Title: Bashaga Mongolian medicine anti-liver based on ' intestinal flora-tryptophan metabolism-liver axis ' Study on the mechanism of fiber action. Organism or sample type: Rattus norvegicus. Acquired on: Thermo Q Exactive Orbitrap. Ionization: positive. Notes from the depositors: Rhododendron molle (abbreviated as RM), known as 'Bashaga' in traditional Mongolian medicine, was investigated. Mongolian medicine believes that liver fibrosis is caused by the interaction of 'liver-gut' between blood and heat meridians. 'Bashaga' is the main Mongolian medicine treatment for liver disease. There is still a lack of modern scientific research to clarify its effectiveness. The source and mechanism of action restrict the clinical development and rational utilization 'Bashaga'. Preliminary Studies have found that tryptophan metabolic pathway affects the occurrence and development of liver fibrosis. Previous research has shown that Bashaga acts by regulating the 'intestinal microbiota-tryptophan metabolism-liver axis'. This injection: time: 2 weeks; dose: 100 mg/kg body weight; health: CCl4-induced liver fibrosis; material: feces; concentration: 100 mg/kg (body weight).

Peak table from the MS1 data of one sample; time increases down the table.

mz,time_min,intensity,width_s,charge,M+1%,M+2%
517.350,6.81,6.1e5,43,-,-,-
445.277,6.81,6.0e5,11,-,-,-
879.546,6.81,5.8e5,6,-,-,-
219.138,6.81,5.7e5,17,-,-,-
337.252,6.81,5.3e5,9,-,-,-
387.289,6.81,4.4e5,11,-,-,-
405.299,6.81,4.0e5,6,-,-,-
612.322,6.81,3.6e5,22,-,-,-
293.247,6.81,3.3e5,9,-,-,-
225.148,6.81,3.2e5,11,-,-,-
326.305,6.81,3.2e5,11,-,-,-
311.258,6.81,2.9e5,15,-,-,-
774.410,6.81,2.8e5,15,-,-,-
700.410,6.81,2.8e5,24,-,-,-
227.179,6.81,2.5e5,13,-,-,-
438.345,6.81,2.4e5,26,-,-,-
369.279,6.81,2.4e5,13,-,-,-
268.115,6.81,2.3e5,20,-,-,-
387.252,6.81,2.1e5,33,-,-,-
413.341,6.85,1.8e6,13,1,27,-
135.080,6.85,1.5e6,11,-,-,-
233.153,6.85,1.4e6,9,1,16,-
247.169,6.85,1.4e6,11,1,20,-
187.148,6.85,1.1e6,9,-,-,-
471.347,6.85,1.0e6,15,-,-,-
395.331,6.85,9.1e5,15,1,33,-
173.133,6.85,8.6e5,13,-,-,-
201.164,6.85,7.9e5,13,-,-,-
377.320,6.85,7.7e5,9,1,32,-
145.101,6.85,6.0e5,13,-,-,-
335.185,6.85,5.7e5,9,-,-,-
429.300,6.85,5.5e5,26,-,-,-
317.174,6.85,5.0e5,9,-,-,-
408.311,6.85,4.6e5,9,-,-,-
231.138,6.85,4.2e5,11,-,-,-
494.324,6.85,3.8e5,17,-,-,-
207.138,6.85,3.8e5,17,-,-,-
185.132,6.85,3.3e5,13,-,-,-
666.462,6.85,3.1e5,11,-,-,-
181.065,6.85,3.1e5,9,-,-,-
493.314,6.85,2.6e5,13,-,-,-
359.258,6.85,2.6e5,11,-,-,-
273.185,6.85,2.6e5,11,-,-,-
120.026,6.85,2.5e5,84,-,-,-
412.328,6.85,2.4e5,13,-,-,-
199.148,6.85,2.4e5,17,-,-,-
341.247,6.85,2.3e5,17,-,-,-
513.319,6.85,2.2e5,11,-,-,-
317.210,6.85,1.9e5,17,-,-,-
205.122,6.85,1.9e5,26,-,-,-
178.991,6.85,1.9e5,46,-,-,-
473.326,6.88,2.0e6,9,1,33,-
105.034,6.88,8.7e5,11,-,-,-
401.342,6.88,7.0e5,20,1,26,-
235.133,6.88,6.5e5,15,-,-,-
463.341,6.88,6.5e5,13,-,-,-
327.253,6.88,6.4e5,15,1,25,-
367.245,6.88,5.8e5,28,-,-,-
586.336,6.88,3.8e5,9,-,-,-
489.357,6.88,3.2e5,26,-,-,-
296.230,6.88,2.9e5,26,-,-,-
346.310,6.88,2.8e5,11,-,-,-
473.289,6.88,2.6e5,22,-,-,-
124.039,6.88,2.2e5,84,-,-,-
326.378,6.92,2.0e6,9,-,-,-
249.185,6.92,1.3e6,11,-,-,-
335.219,6.92,9.7e5,22,-,-,-
311.698,6.92,9.4e5,11,2,36,-
516.441,6.92,7.5e5,9,-,-,-
231.174,6.92,5.5e5,17,-,-,-
468.259,6.92,4.3e5,9,-,-,-
469.293,6.92,4.1e5,11,-,-,-
320.684,6.92,3.5e5,9,-,-,-
343.263,6.92,3.1e5,15,-,-,-
631.358,6.92,2.7e5,26,-,-,-
516.374,6.92,2.3e5,28,-,-,-
360.227,6.92,2.1e5,30,-,-,-
518.353,6.92,2.0e5,52,-,-,-
444.368,6.95,1.4e6,9,-,-,-
122.547,6.95,6.4e5,88,-,-,-
353.247,6.95,6.0e5,11,-,-,-
112.520,6.95,2.2e5,35,-,-,-
400.342,6.99,1.7e6,11,-,-,-
230.063,6.99,1.6e6,7,-,-,-
397.256,6.99,5.2e5,9,-,-,-
241.086,6.99,5.0e5,9,-,-,-
337.273,6.99,3.5e5,11,-,-,-
244.227,6.99,3.0e5,65,-,-,-
118.123,6.99,3.0e5,82,-,-,-
260.129,6.99,2.8e5,17,-,-,-
599.392,6.99,2.5e5,11,-,-,-
300.326,7.03,9.0e5,13,1,21,-
414.373,7.03,3.3e5,9,-,-,-
220.178,7.03,2.6e5,9,-,-,-
112.018,7.06,2.6e6,91,-,-,-
325.237,7.06,1.3e6,9,-,-,-
309.242,7.06,1.0e6,13,1,17,-
233.190,7.06,7.8e5,11,-,-,-
391.336,7.06,6.3e5,11,-,-,-
307.227,7.06,4.9e5,15,-,-,-
191.179,7.06,4.7e5,36,-,-,-
424.342,7.06,4.2e5,13,-,-,-
132.531,7.06,3.9e5,67,-,-,-
464.319,7.06,2.5e5,13,-,-,-
111.541,7.06,2.2e5,33,-,-,-
327.268,7.06,2.1e5,13,-,-,-
520.340,7.10,2.5e6,9,-,-,-
330.337,7.10,1.6e6,9,-,-,-
316.321,7.10,1.3e6,11,-,-,-
353.269,7.10,1.1e6,13,1,32,-
337.237,7.10,9.1e5,13,-,-,-
551.359,7.10,8.2e5,7,-,-,-
251.128,7.10,8.2e5,9,-,-,-
393.261,7.10,7.2e5,11,-,-,-
427.208,7.10,6.2e5,11,-,-,-
277.180,7.10,6.0e5,13,-,-,-
515.297,7.10,5.0e5,15,-,-,-
109.522,7.10,4.5e5,82,-,-,-
394.308,7.10,4.3e5,9,-,-,-
261.221,7.10,4.0e5,13,-,-,-
102.092,7.10,4.0e5,86,-,-,-
319.227,7.10,3.9e5,11,-,-,-
263.237,7.10,3.3e5,9,-,-,-
110.522,7.10,2.8e5,11,-,-,-
301.253,7.10,2.8e5,17,-,-,-
153.993,7.10,2.7e5,84,-,-,-
339.252,7.10,2.6e5,11,-,-,-
201.976,7.10,2.6e5,61,-,-,-
172.206,7.10,2.5e5,80,-,-,-
421.310,7.10,2.4e5,33,-,-,-
112.520,7.10,2.4e5,11,-,-,-
278.219,7.10,2.2e5,33,-,-,-
440.324,7.10,1.9e5,9,-,-,-
674.467,7.10,1.8e5,11,-,-,-
455.315,7.14,1.3e6,11,1,28,-
309.206,7.14,1.1e6,9,-,-,-
181.014,7.14,8.9e5,54,-,-,-
165.983,7.14,5.7e5,95,-,-,-
113.017,7.14,4.8e5,72,-,-,-
223.988,7.14,4.2e5,188,-,-,-
200.228,7.14,4.2e5,50,-,-,-
429.261,7.14,4.0e5,9,-,-,-
427.284,7.14,3.8e5,9,-,-,-
200.247,7.14,3.8e5,54,-,-,-
183.010,7.14,3.6e5,61,-,-,-
200.230,7.14,3.3e5,41,-,-,-
184.003,7.14,3.0e5,22,-,-,-
389.268,7.14,2.8e5,11,-,-,-
143.981,7.14,2.6e5,46,-,-,-
573.317,7.14,2.2e5,24,-,-,-
294.214,7.14,2.0e5,11,-,-,-
586.379,7.17,2.3e6,11,1,29,-
457.368,7.17,2.1e6,13,1,35,-
439.357,7.17,1.8e6,13,1,35,-
431.315,7.17,1.5e6,9,1,32,-
544.340,7.17,1.4e6,11,1,40,-
111.522,7.17,5.7e5,78,-,-,-
421.346,7.17,4.9e5,13,-,-,-
186.981,7.17,2.2e5,84,-,-,-
411.358,7.21,2.1e6,15,1,33,-
451.320,7.21,8.8e5,10,-,-,-
469.331,7.21,8.1e5,15,-,-,-
265.180,7.21,6.6e5,6,-,-,-
369.278,7.21,5.8e5,13,-,-,-
449.287,7.21,4.7e5,28,-,-,-
688.447,7.21,4.1e5,13,-,-,-
174.055,7.21,3.5e5,10,-,-,-
558.463,7.21,2.7e5,13,-,-,-
395.331,7.24,2.4e6,8,1,35,-
502.293,7.24,2.2e6,10,-,-,-
192.065,7.24,2.2e6,13,-,-,-
415.320,7.24,1.6e6,15,-,-,-
286.256,7.24,1.3e6,15,-,-,-
397.346,7.24,1.0e6,10,-,-,-
170.096,7.24,7.3e5,8,-,-,-
291.195,7.24,7.0e5,13,-,-,-
123.117,7.24,6.7e5,10,-,-,-
175.112,7.24,6.0e5,15,-,-,-
199.148,7.24,5.6e5,10,-,-,-
501.319,7.24,3.1e5,25,-,-,-
563.355,7.24,2.6e5,23,-,-,-
128.050,7.24,2.4e5,10,-,-,-
199.180,7.24,2.2e5,54,-,-,-
131.086,7.28,2.6e6,8,-,-,-
823.543,7.28,2.5e6,8,1,63,-
410.327,7.28,2.5e6,8,-,-,-
297.257,7.28,2.4e6,8,-,-,-
177.127,7.28,2.3e6,8,-,-,-
105.070,7.28,2.3e6,8,-,-,-
187.148,7.28,2.2e6,10,-,-,-
167.107,7.28,2.2e6,8,-,-,-
608.921,7.28,2.1e6,10,-,-,-
287.200,7.28,2.1e6,10,-,-,-
107.086,7.28,2.0e6,8,-,-,-
398.305,7.28,1.9e6,10,-,-,-
749.571,7.28,1.8e6,6,-,-,-
173.132,7.28,1.8e6,13,-,-,-
838.501,7.28,1.7e6,10,-,-,-
211.148,7.28,1.7e6,8,-,-,-
564.331,7.28,1.7e6,8,1,29,-
219.174,7.28,1.7e6,17,-,-,-
311.273,7.28,1.6e6,8,-,-,-
257.226,7.28,1.6e6,8,-,-,-
488.246,7.28,1.6e6,12,-,-,-
237.185,7.28,1.5e6,10,-,-,-
217.195,7.28,1.4e6,10,-,-,-
193.122,7.28,1.4e6,8,-,-,-
241.195,7.28,1.4e6,10,-,-,-
358.331,7.28,1.3e6,10,-,-,-
223.169,7.28,1.3e6,10,-,-,-
620.298,7.28,1.3e6,10,-,-,-
189.127,7.28,1.3e6,10,-,-,-
155.107,7.28,1.2e6,8,-,-,-
665.460,7.28,1.2e6,13,1,30,-
412.274,7.28,1.2e6,10,2,75,-
233.154,7.28,1.2e6,10,-,-,-
843.508,7.28,1.1e6,8,1,57,-
225.164,7.28,1.1e6,10,-,-,-
599.368,7.28,1.1e6,8,-,-,-
163.112,7.28,1.0e6,10,-,-,-
117.070,7.28,1.0e6,10,-,-,-
289.216,7.28,1.0e6,13,-,-,-
447.346,7.28,1.0e6,10,-,-,-
185.132,7.28,1.0e6,8,-,-,-
834.507,7.28,9.5e5,10,1,55,-
153.091,7.28,9.3e5,8,-,-,-
169.122,7.28,9.0e5,10,-,-,-
203.143,7.28,9.0e5,10,-,-,-
315.232,7.28,9.0e5,10,-,-,-
157.101,7.28,8.8e5,8,-,-,-
471.309,7.28,8.4e5,23,-,-,-
143.086,7.28,7.9e5,6,-,-,-
257.190,7.28,7.8e5,8,-,-,-
546.321,7.28,7.2e5,8,-,-,-
273.185,7.28,4.8e5,10,-,-,-
535.323,7.28,4.5e5,13,-,-,-
529.272,7.28,4.3e5,12,-,-,-
151.112,7.28,4.2e5,17,-,-,-
547.361,7.28,3.8e5,25,-,-,-
297.222,7.28,3.8e5,6,-,-,-
553.379,7.28,3.7e5,17,-,-,-
213.164,7.28,3.7e5,23,-,-,-
217.159,7.28,3.6e5,23,-,-,-
227.179,7.28,3.2e5,12,-,-,-
171.117,7.28,3.1e5,12,-,-,-
829.554,7.31,1.3e6,10,1,47,-
600.357,7.31,1.2e6,12,-,-,-
357.236,7.31,1.1e6,8,-,-,-
513.355,7.31,8.5e5,28,-,-,-
529.249,7.31,7.1e5,15,-,-,-
515.371,7.31,6.8e5,52,-,-,-
477.319,7.31,5.5e5,17,-,-,-
519.330,7.31,4.5e5,21,-,-,-
191.143,7.31,2.6e5,23,-,-,-
517.314,7.31,2.1e5,28,-,-,-
661.427,7.31,1.9e5,12,-,-,-
257.153,7.35,9.9e5,15,2,28,-
481.329,7.35,9.7e5,10,-,-,-
248.148,7.35,8.8e5,10,-,-,-
499.340,7.35,5.7e5,23,-,-,-
284.331,7.35,4.8e5,19,-,-,-
866.534,7.35,3.8e5,12,-,-,-
529.350,7.35,3.7e5,52,-,-,-
805.557,7.38,1.5e6,8,-,-,-
893.554,7.38,9.6e5,10,-,-,-
371.240,7.38,6.9e5,8,-,-,-
299.258,7.38,6.6e5,6,-,-,-
516.234,7.38,5.1e5,12,-,-,-
483.308,7.38,5.1e5,25,-,-,-
475.304,7.38,3.8e5,19,-,-,-
245.190,7.38,2.9e5,32,-,-,-
261.148,7.38,2.8e5,8,-,-,-
401.304,7.38,2.5e5,13,-,-,-
165.127,7.38,2.5e5,36,-,-,-
335.220,7.38,2.2e5,19,-,-,-
324.272,7.42,1.2e6,11,-,-,-
374.326,7.42,1.1e6,6,-,-,-
415.188,7.42,1.0e6,9,-,-,-
391.335,7.42,9.2e5,9,-,-,-
233.190,7.42,9.1e5,9,-,-,-
471.347,7.42,8.7e5,11,1,29,-
503.371,7.42,8.6e5,26,1,34,-
445.367,7.42,7.8e5,9,1,37,-
193.159,7.42,7.3e5,15,-,-,-
445.331,7.42,7.3e5,11,-,-,-
245.153,7.42,6.8e5,6,-,-,-
531.367,7.42,6.1e5,15,-,-,-
205.159,7.42,5.2e5,11,-,-,-
485.324,7.42,5.0e5,23,-,-,-
137.096,7.42,3.0e5,11,-,-,-
447.272,7.42,2.7e5,39,-,-,-
459.383,7.45,8.6e5,9,-,-,-
419.330,7.45,6.3e5,9,-,-,-
348.272,7.45,5.9e5,11,-,-,-
498.327,7.45,4.6e5,13,-,-,-
424.282,7.45,4.0e5,11,-,-,-
379.299,7.45,2.1e5,15,-,-,-
441.372,7.49,2.5e6,11,1,29,-
423.362,7.49,1.2e6,9,-,-,-
706.473,7.49,1.0e6,26,1,41,-
358.368,7.49,6.4e5,9,-,-,-
314.305,7.49,4.7e5,9,-,-,-
391.245,7.49,4.7e5,22,-,-,-
207.174,7.49,3.5e5,13,-,-,-
670.363,7.49,3.1e5,43,-,-,-
399.287,7.49,3.0e5,9,-,-,-
125.986,7.49,2.2e5,72,-,-,-
158.961,7.49,2.0e5,48,-,-,-
407.279,7.49,1.9e5,33,-,-,-
439.321,7.52,2.5e6,11,1,33,-
369.242,7.52,2.5e6,9,1,22,-
353.266,7.52,2.4e6,9,-,-,-
293.211,7.52,2.0e6,15,-,-,-
411.326,7.52,1.5e6,11,1,28,-
662.447,7.52,1.3e6,22,1,44,-
295.263,7.52,1.2e6,9,-,-,-
245.226,7.52,1.0e6,9,-,-,-
359.185,7.52,1.0e6,13,1,24,-
417.296,7.52,9.6e5,9,-,-,-
331.284,7.52,8.1e5,9,-,-,-
421.309,7.52,7.5e5,11,-,-,-
393.315,7.52,7.5e5,9,-,-,-
506.384,7.52,6.2e5,9,-,-,-
750.499,7.52,5.0e5,22,1,54,-
311.221,7.52,4.8e5,17,-,-,-
488.374,7.52,3.8e5,9,-,-,-
794.524,7.52,3.3e5,22,-,-,-
689.400,7.52,2.6e5,26,-,-,-
102.536,7.52,2.5e5,72,-,-,-
667.402,7.52,2.4e5,30,-,-,-
386.326,7.52,2.3e5,9,-,-,-
526.302,7.52,2.1e5,9,-,-,-
169.977,7.56,1.3e6,70,-,-,-
326.378,7.56,7.9e5,9,-,-,-
463.282,7.56,7.6e5,9,-,-,-
393.286,7.56,6.3e5,72,-,-,-
371.294,7.56,6.2e5,9,-,-,-
377.263,7.56,3.9e5,24,-,-,-
139.018,7.56,3.2e5,48,-,-,-
457.296,7.56,3.2e5,11,-,-,-
196.017,7.56,3.1e5,68,-,-,-
123.041,7.56,2.9e5,57,-,-,-
171.993,7.56,2.9e5,41,-,-,-
128.951,7.56,2.9e5,65,-,-,-
111.985,7.56,2.2e5,11,-,-,-
153.011,7.56,2.1e5,57,-,-,-
152.995,7.56,1.9e5,102,-,-,-
111.039,7.60,1.2e6,57,-,-,-
401.342,7.60,7.2e5,11,-,-,-
623.376,7.60,3.2e5,28,-,-,-
439.284,7.60,3.1e5,22,-,-,-
456.320,7.60,2.2e5,11,-,-,-
417.336,7.63,2.0e6,11,1,30,-
618.421,7.63,1.5e6,20,1,41,-
462.298,7.63,1.2e6,9,-,-,-
496.340,7.63,1.0e6,9,-,-,-
426.344,7.63,7.6e5,13,-,-,-
473.362,7.63,6.2e5,9,-,-,-
401.287,7.63,5.8e5,7,-,-,-
200.228,7.63,4.6e5,37,-,-,-
480.368,7.63,4.4e5,11,-,-,-
441.300,7.63,4.4e5,41,-,-,-
167.013,7.63,4.1e5,55,-,-,-
530.370,7.63,3.3e5,20,-,-,-
491.298,7.63,3.1e5,46,-,-,-
112.520,7.63,2.8e5,17,-,-,-
437.305,7.63,2.6e5,15,-,-,-
199.988,7.63,2.4e5,35,-,-,-
604.442,7.63,2.0e5,31,-,-,-
399.326,7.67,2.4e6,17,1,32,-
488.317,7.67,1.8e6,9,1,28,-
459.347,7.67,1.8e6,9,1,34,-
485.249,7.67,1.1e6,11,1,26,-
448.325,7.67,9.5e5,9,1,49,-
574.395,7.67,8.4e5,20,1,46,-
307.226,7.67,5.9e5,22,-,-,-
507.231,7.67,3.8e5,9,-,-,-
271.205,7.67,2.7e5,20,-,-,-
363.253,7.67,1.8e5,31,-,-,-
347.221,7.71,9.7e5,9,-,-,-
404.283,7.71,7.8e5,9,-,-,-
382.317,7.71,5.3e5,13,-,-,-
333.242,7.71,4.8e5,7,-,-,-
403.245,7.71,2.5e5,35,-,-,-
153.127,7.71,2.3e5,9,-,-,-
315.195,7.71,1.9e5,15,-,-,-
167.143,7.71,1.8e5,13,-,-,-
219.211,7.74,1.6e6,9,1,17,-
381.315,7.74,1.0e6,24,-,-,-
333.203,7.74,9.1e5,15,1,33,-
644.421,7.74,7.7e5,15,1,39,-
504.308,7.74,7.5e5,9,-,-,-
343.299,7.74,5.7e5,9,-,-,-
165.091,7.74,5.0e5,11,-,-,-
195.174,7.74,3.6e5,7,-,-,-
323.221,7.74,3.3e5,11,-,-,-
331.263,7.74,3.2e5,9,-,-,-
313.237,7.74,3.1e5,15,-,-,-
139.112,7.74,2.2e5,17,-,-,-
277.216,7.78,2.1e6,13,1,20,-
